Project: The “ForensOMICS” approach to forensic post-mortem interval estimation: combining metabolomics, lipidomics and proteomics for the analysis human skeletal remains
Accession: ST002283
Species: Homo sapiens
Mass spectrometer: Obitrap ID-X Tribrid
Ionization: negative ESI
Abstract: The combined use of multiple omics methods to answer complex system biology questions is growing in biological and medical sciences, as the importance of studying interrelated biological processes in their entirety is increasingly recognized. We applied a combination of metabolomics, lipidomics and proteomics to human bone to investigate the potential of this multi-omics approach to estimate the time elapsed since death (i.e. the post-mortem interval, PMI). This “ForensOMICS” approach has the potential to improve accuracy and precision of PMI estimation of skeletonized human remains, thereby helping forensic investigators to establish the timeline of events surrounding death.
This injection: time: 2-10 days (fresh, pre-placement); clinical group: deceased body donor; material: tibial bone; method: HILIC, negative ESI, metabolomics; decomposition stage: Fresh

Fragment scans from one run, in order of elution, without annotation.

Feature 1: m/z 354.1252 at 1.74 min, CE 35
> 25 %: [68.937, 68.995, 74.024, 103.941, 104.961, 112.985, 166.030, 249.982, 310.039, 336.221]

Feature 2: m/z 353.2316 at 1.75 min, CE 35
> 25 %: [353.231]
5–25 %: [87.111, 115.039, 148.090, 187.804, 205.134, 232.025, 279.069, 307.176, 317.210]

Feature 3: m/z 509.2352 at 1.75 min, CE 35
> 25 %: [265.147, 463.232, 463.266]
5–25 %: [74.890, 100.943, 140.125, 142.928, 266.150, 280.888, 297.152, 355.233]

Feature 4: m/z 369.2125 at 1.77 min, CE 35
> 25 %: [114.127, 152.011, 155.082, 157.097, 167.986, 169.097, 171.077, 171.102, 249.870, 273.956, 295.175, 323.171, 323.207, 325.091, 327.201]

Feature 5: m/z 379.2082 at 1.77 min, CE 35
> 25 %: [311.167]
5–25 %: [174.955, 183.011, 311.221]
≤ 5 %: [146.960]

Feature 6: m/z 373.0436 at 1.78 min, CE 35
> 25 %: [327.166, 327.202, 327.238]
5–25 %: [143.118, 168.113, 186.123, 225.007, 226.818, 242.185, 259.204, 295.139, 297.155, 297.191, 299.207, 309.155, 309.191, 324.724, 357.012]

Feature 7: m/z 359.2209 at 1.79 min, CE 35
> 25 %: [285.191, 291.198, 313.187, 313.237]
5–25 %: [101.071, 143.082, 203.086, 214.155, 269.161, 285.076, 313.151, 313.222, 331.266, 334.240]

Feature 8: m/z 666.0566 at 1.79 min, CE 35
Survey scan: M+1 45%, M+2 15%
> 25 %: [666.057]
≤ 5 %: [184.039, 221.059, 249.054, 311.167, 358.998, 486.029, 515.043, 543.038, 620.064, 636.059, 652.054]

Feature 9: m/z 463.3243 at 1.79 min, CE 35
> 25 %: [311.167, 357.262]
5–25 %: [112.985, 168.988, 174.955, 218.985, 277.183, 375.273, 379.154, 417.320]
≤ 5 %: [99.105, 107.050, 135.044, 146.961, 242.943, 279.051, 285.112, 379.208]

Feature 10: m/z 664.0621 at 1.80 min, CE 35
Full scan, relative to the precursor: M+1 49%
> 25 %: [664.063]
5–25 %: [265.146, 325.183]
≤ 5 %: [82.064, 134.876, 277.184, 289.754, 311.168, 319.983, 552.417]

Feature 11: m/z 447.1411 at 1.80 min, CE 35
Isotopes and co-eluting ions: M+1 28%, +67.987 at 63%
> 25 %: [311.167]
5–25 %: [174.955, 379.154]
≤ 5 %: [112.985, 242.942, 295.226, 315.193, 341.181, 363.214, 379.208]

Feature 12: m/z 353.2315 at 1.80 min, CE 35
> 25 %: [96.959, 163.111, 307.176, 353.233]
5–25 %: [63.931, 92.908, 155.848, 189.051, 263.023, 316.780]

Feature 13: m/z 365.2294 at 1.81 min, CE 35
> 25 %: [297.151]
5–25 %: [183.011, 297.242]
≤ 5 %: [319.226]

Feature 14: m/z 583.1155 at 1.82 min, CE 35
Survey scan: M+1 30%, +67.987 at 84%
> 25 %: [311.167, 379.154]
5–25 %: [112.985, 174.955, 297.151, 325.182, 363.213]
≤ 5 %: [242.942, 265.146, 295.226, 310.930, 312.171, 315.061, 326.187, 346.832, 447.140, 537.207, 537.337]

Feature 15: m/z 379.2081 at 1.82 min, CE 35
> 25 %: [311.167]
5–25 %: [183.011]
≤ 5 %: [174.955, 295.226]

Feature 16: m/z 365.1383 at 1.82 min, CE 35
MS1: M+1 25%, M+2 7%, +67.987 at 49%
> 25 %: [297.151]
5–25 %: [183.011, 297.242, 319.225]

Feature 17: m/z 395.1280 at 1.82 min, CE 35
> 25 %: [311.167]
5–25 %: [174.955, 183.011, 327.179]
≤ 5 %: [96.960, 146.960, 293.210, 311.221]

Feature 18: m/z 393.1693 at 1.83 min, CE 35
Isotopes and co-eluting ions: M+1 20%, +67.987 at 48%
> 25 %: [325.183]
5–25 %: [183.011]

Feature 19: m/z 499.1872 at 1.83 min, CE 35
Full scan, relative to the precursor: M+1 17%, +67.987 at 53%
> 25 %: [100.933, 112.985, 158.975, 295.226, 311.167, 363.213, 453.284]
5–25 %: [73.087, 96.960, 277.215, 313.343, 317.207, 383.097, 393.249, 395.388, 439.143, 453.243]

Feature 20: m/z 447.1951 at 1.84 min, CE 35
> 25 %: [311.167]
5–25 %: [112.985, 174.955, 295.226, 363.213, 379.154]
≤ 5 %: [146.960, 183.011, 225.006, 242.942, 315.192, 341.181, 379.208]

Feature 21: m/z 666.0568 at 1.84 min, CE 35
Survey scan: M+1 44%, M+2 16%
> 25 %: [666.057]
≤ 5 %: [184.039, 221.059, 249.055, 297.151, 311.167, 325.183, 326.186, 358.999, 369.248, 486.029, 515.043, 543.039, 620.065, 636.059, 652.051]

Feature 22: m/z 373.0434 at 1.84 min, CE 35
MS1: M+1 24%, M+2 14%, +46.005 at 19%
> 25 %: [225.006, 327.166, 327.202, 327.239, 357.012, 373.043]
5–25 %: [129.102, 136.894, 143.044, 151.086, 169.097, 176.035, 208.975, 214.154, 297.155, 306.808, 358.992]

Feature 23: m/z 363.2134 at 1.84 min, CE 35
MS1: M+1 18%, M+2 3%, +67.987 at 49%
> 25 %: [277.216, 295.226, 363.213]
5–25 %: [171.102, 195.138, 225.006, 299.025, 301.215, 317.208]
≤ 5 %: [61.010, 113.097, 208.975, 257.226, 282.993, 345.242]

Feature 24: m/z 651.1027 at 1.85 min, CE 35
> 25 %: [311.167, 379.154]
5–25 %: [112.985, 174.955, 242.943, 265.146, 295.226, 325.182, 363.213]
≤ 5 %: [132.918, 158.974, 171.073, 180.972, 248.959, 277.184, 515.127, 537.166, 555.909]

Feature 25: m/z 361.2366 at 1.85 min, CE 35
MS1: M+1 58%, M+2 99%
> 25 %: [277.182, 293.177, 293.211, 315.252]
5–25 %: [61.988, 79.957, 96.959, 120.996, 223.027, 225.007, 271.177, 275.201, 297.044, 315.192, 342.722, 361.239]
≤ 5 %: [104.023, 236.105]

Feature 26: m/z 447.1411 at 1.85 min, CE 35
> 25 %: [311.167]
5–25 %: [112.985, 174.955, 295.226, 363.214, 379.154]
≤ 5 %: [225.006, 277.215, 315.192, 341.182, 379.208]

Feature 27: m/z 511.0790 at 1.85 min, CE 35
> 25 %: [102.956, 112.985, 225.006, 291.198, 325.182, 333.071, 357.011, 435.238, 465.168, 465.247, 465.282]
5–25 %: [173.860, 230.949, 311.167, 359.187, 367.328]

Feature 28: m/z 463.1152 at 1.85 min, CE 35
> 25 %: [311.167]
5–25 %: [112.985, 174.955, 277.182, 327.178, 357.262, 375.273, 379.154, 417.320]
≤ 5 %: [146.960, 183.011, 225.006, 242.942, 295.225, 313.127, 315.194, 379.209, 417.249]

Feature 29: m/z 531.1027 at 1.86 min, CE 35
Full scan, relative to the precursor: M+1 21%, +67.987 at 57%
> 25 %: [311.167]
5–25 %: [174.955, 242.942, 295.228, 379.154, 425.275]
≤ 5 %: [100.933, 101.058, 112.985, 158.975, 184.989, 266.015, 293.210, 310.930, 315.193, 327.189, 363.213, 379.210]

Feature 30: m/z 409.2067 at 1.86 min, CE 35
> 25 %: [325.182]
5–25 %: [96.959, 183.011]
≤ 5 %: [119.133, 122.922, 143.082, 194.145, 214.097, 265.148, 311.168, 371.429, 381.795]

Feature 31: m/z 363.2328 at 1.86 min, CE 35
> 25 %: [295.226]
5–25 %: [195.138, 225.006, 277.216, 299.024, 301.215, 317.208]
≤ 5 %: [61.010, 158.977, 171.101, 208.975, 257.225, 282.994, 345.243]

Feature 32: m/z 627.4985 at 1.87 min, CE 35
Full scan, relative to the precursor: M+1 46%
> 25 %: [295.226, 311.167]
5–25 %: [82.110, 102.073, 156.855, 158.975, 195.139, 222.751, 254.915, 275.947, 277.184, 277.216, 325.183, 449.162]

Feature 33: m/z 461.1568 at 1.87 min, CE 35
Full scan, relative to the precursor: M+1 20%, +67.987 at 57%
> 25 %: [325.182]
5–25 %: [393.170]

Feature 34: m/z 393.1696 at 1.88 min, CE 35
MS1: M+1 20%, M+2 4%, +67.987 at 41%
> 25 %: [325.182]
5–25 %: [183.011]

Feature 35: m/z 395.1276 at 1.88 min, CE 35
> 25 %: [311.167]
5–25 %: [116.928, 174.955, 183.011, 293.211, 327.179]
≤ 5 %: [94.906, 146.960, 242.942, 253.102, 277.179, 303.814, 305.359, 377.141, 383.390]

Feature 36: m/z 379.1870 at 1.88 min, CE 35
> 25 %: [311.167]
5–25 %: [174.955, 183.011, 295.226]
≤ 5 %: [223.132, 277.215, 293.211, 315.193]

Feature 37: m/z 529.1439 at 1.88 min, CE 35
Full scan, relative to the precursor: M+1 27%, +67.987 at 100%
> 25 %: [325.183]
5–25 %: [100.933, 158.974, 393.170]
≤ 5 %: [96.959, 104.932, 115.920, 286.712, 293.178, 438.894]

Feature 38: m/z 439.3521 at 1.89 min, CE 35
> 25 %: [76.955, 99.073, 329.409, 370.141, 371.279, 381.236]

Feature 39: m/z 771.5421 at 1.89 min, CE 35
> 25 %: [325.182]
5–25 %: [112.985, 183.011, 358.417, 506.129, 551.732, 572.285, 585.924, 733.670]
≤ 5 %: [86.017, 112.093, 118.045, 129.114, 160.812, 266.840, 428.317, 455.459, 505.545]

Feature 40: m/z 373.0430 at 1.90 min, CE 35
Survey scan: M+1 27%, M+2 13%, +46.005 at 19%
> 25 %: [225.006, 305.214, 357.012]
5–25 %: [62.919, 159.185, 208.975, 266.963, 358.991, 373.043]

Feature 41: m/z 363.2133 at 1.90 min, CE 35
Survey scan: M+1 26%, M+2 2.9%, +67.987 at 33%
> 25 %: [297.151, 297.242, 319.226]
5–25 %: [112.985, 120.013, 167.107, 189.908, 231.105, 257.227, 301.216]
≤ 5 %: [63.921, 122.860, 125.894]

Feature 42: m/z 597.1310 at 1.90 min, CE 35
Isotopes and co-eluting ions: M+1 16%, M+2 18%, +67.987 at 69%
> 25 %: [325.183, 393.169]
5–25 %: [112.985, 297.242]
≤ 5 %: [123.108, 277.183, 295.226, 298.242, 356.654, 423.384]

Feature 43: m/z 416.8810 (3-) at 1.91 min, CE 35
> 25 %: [147.306, 147.315, 173.405, 248.959]
5–25 %: [147.296, 147.325, 147.334, 147.344, 180.972, 197.691, 370.252, 370.287, 473.242, 479.867, 599.654, 749.233, 862.513, 1129.325]

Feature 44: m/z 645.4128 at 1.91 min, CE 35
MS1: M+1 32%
> 25 %: [325.183]
5–25 %: [311.167, 326.185]
≤ 5 %: [183.011, 204.939, 241.284, 253.211, 321.021, 354.412]

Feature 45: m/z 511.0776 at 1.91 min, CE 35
> 25 %: [225.006, 333.072]
5–25 %: [223.027, 228.014, 239.059, 243.017, 291.198, 299.025, 302.723, 315.061, 325.182, 326.186, 336.754, 357.012, 373.043, 375.023, 435.240, 465.168]

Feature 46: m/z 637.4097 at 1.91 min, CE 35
> 25 %: [311.167, 325.183]
5–25 %: [112.985, 291.198, 293.178, 305.214, 326.186, 339.197]
≤ 5 %: [83.961, 261.244, 462.774]

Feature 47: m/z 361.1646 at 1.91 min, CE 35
> 25 %: [293.177]
5–25 %: [61.988, 96.959, 120.996, 223.027, 225.006, 277.182, 293.209, 297.046, 315.193, 315.252]
≤ 5 %: [64.045, 88.897, 114.856, 186.119, 343.087]

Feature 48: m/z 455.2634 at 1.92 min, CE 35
> 25 %: [112.985, 325.182, 387.214, 391.232, 409.242]
5–25 %: [102.012, 112.880, 236.173, 268.023, 319.225, 431.381]

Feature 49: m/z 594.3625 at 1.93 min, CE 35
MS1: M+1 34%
> 25 %: [295.226]
5–25 %: [195.138, 277.216, 296.231, 297.242]
≤ 5 %: [82.959, 139.930, 207.910, 325.183, 399.942]

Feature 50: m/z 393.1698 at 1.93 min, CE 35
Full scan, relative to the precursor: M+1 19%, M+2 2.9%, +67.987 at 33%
> 25 %: [325.182]
5–25 %: [183.011]

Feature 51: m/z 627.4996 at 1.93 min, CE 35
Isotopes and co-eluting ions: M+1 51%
> 25 %: [295.226]
5–25 %: [195.138, 277.216, 291.198, 325.182, 339.200]
≤ 5 %: [112.928, 134.068, 171.102, 224.954, 266.138, 293.177, 300.048, 319.267, 320.386, 417.837, 487.581, 518.247]

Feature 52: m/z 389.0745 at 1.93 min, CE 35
> 25 %: [149.009, 165.040, 223.027, 297.045, 305.213, 321.242, 343.225]
5–25 %: [142.184, 167.019, 233.792, 249.932, 253.743, 291.827, 292.233, 295.111, 327.231, 328.877, 371.065]

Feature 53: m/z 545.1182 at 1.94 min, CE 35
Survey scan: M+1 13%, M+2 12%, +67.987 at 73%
> 25 %: [325.183]
5–25 %: [158.974, 393.169, 481.297, 499.310]
≤ 5 %: [76.956, 100.933, 128.930, 188.832, 349.739, 415.120, 441.661, 488.991, 492.576]

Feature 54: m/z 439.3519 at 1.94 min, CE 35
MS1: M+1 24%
> 25 %: [128.132, 161.164, 206.768, 226.152, 247.913, 284.269, 295.226, 325.182, 335.022, 399.803]

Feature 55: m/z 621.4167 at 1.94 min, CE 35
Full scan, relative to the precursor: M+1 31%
> 25 %: [325.183]
5–25 %: [112.985, 248.959]
≤ 5 %: [133.879, 145.019, 183.011, 197.155, 305.213, 400.327, 480.799, 619.732]

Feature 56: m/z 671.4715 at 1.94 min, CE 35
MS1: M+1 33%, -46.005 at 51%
> 25 %: [325.182, 339.198]
5–25 %: [119.015, 146.184, 200.942, 295.226, 297.241, 376.328, 448.091]
≤ 5 %: [97.969, 236.017, 458.216, 549.803]

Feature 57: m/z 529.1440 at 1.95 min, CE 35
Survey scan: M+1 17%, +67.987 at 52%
> 25 %: [325.182]
5–25 %: [100.933, 158.974, 393.169]
≤ 5 %: [78.938, 94.067, 112.985, 245.845, 272.229, 292.128, 295.105, 319.225]

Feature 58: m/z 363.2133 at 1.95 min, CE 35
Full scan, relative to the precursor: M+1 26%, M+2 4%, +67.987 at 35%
> 25 %: [297.242, 319.226]
5–25 %: [167.107, 257.227, 279.231, 301.215]
≤ 5 %: [69.034, 71.081, 78.940, 79.066, 105.126, 107.987, 115.039, 163.148, 167.070, 221.967, 283.018, 327.379]

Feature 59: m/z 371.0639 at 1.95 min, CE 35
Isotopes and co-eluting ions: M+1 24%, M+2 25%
> 25 %: [305.214, 357.012]
5–25 %: [79.957, 208.975, 225.007, 230.293]
≤ 5 %: [222.076, 225.024]

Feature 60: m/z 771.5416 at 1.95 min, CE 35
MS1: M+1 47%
> 25 %: [325.182]
5–25 %: [197.018, 229.762, 305.215, 339.197, 455.767, 671.055]
≤ 5 %: [100.127, 143.825, 208.946]
